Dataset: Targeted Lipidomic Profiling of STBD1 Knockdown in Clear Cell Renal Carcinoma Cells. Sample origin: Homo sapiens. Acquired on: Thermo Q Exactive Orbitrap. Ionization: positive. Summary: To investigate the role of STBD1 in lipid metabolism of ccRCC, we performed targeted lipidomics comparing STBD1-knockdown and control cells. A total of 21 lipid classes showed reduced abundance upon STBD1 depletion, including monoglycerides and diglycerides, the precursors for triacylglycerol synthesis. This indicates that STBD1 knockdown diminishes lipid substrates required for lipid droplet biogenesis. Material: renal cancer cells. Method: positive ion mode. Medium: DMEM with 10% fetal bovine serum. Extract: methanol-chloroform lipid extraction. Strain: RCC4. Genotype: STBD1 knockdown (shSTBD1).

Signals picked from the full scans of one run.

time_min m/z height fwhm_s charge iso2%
11.43 748.5270 6.4e4 8 - -
11.43 854.5775 4.5e4 13 1 55
11.46 792.6327 2.5e5 6 1 -
11.46 636.6406 2.1e5 6 - -
11.46 611.5617 1.8e5 6 - -
11.46 798.5993 1.0e5 8 - -
11.46 785.2333 9.5e4 7 - -
11.46 787.2324 6.1e4 7 - -
11.46 854.6637 4.8e4 21 - -
11.46 752.6369 3.5e4 6 - -
11.46 932.5949 3.1e4 14 - -
11.49 954.7247 6.0e5 8 1 -
11.49 630.6187 4.8e5 8 1 -
11.49 693.5415 4.5e5 8 1 -
11.49 756.5907 3.4e5 21 1 -
11.49 648.6290 2.6e5 7 1 -
11.49 832.6639 2.4e5 13 1 20
11.49 824.6563 2.4e5 8 1 -
11.49 1010.6907 2.3e5 5 - -
11.49 1062.7045 1.9e5 6 1 -
11.49 688.5880 1.7e5 7 1 -
11.49 654.5816 1.4e5 7 - -
11.49 812.5916 1.3e5 11 1 -
11.49 709.5171 9.9e4 11 - -
11.49 872.6505 9.5e4 26 1 -
11.49 916.6793 7.9e4 11 1 -
11.49 392.2920 7.1e4 11 - -
11.49 823.6716 7.0e4 6 - -
11.49 535.9422 5.2e4 63 - -
11.49 298.2458 4.3e4 85 - -
11.49 644.4951 3.5e4 32 - -
11.49 440.2168 3.5e4 37 - -
11.49 737.5469 2.5e4 14 - -
11.49 391.3419 2.4e4 11 - -
11.51 774.5405 5.7e5 10 1 -
11.51 808.6216 3.3e5 10 1 -
11.51 842.5272 1.7e5 10 1 -
11.51 589.5557 1.5e5 10 1 -
11.51 593.4550 1.2e5 6 - -
11.51 369.3517 1.2e5 6 - -
